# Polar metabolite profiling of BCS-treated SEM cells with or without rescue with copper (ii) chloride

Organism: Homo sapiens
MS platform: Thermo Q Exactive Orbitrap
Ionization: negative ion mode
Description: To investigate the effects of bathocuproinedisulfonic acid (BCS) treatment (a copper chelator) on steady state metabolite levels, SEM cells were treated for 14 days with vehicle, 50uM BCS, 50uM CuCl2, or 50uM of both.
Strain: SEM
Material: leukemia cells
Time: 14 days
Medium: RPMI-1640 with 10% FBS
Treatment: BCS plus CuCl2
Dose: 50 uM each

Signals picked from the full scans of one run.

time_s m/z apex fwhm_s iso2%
416 288.034 2.8e5 16 -
416 249.010 2.7e5 20 -
416 219.016 2.4e5 21 -
416 159.015 2.3e5 4 -
416 199.991 2.0e5 6 -
416 558.993 1.7e5 9 -
417 275.044 4.5e5 16 -
417 172.949 4.4e5 4 -
417 492.035 2.5e5 3 -
417 271.035 2.0e5 31 -
417 458.981 2.0e5 6 -
417 394.760 1.9e5 5 -
417 244.008 1.7e5 11 -
418 364.944 1.4e6 9 -
418 363.031 3.4e5 12 -
419 539.008 2.0e6 9 10
419 117.019 1.6e6 10 -
419 511.030 1.5e6 6 -
419 750.980 7.2e5 9 -
419 434.128 6.9e5 7 -
419 134.049 3.5e5 7 -
419 81.002 3.3e5 4 -
419 376.984 2.7e5 9 -
419 368.402 2.3e5 7 -
419 302.057 2.2e5 6 -
419 156.001 2.0e5 7 -
419 343.030 1.9e5 4 -
419 300.042 1.8e5 4 -
419 625.064 1.7e5 7 -
419 409.099 1.7e5 5 -
419 345.027 1.5e5 6 -
419 317.069 1.2e5 4 -
420 555.022 1.2e6 6 29
420 392.009 1.2e6 6 -
420 275.058 1.2e6 4 -
420 303.053 8.4e5 6 -
420 292.011 6.6e5 9 -
420 257.011 5.5e5 6 -
420 368.984 5.3e5 6 -
420 329.033 4.8e5 6 -
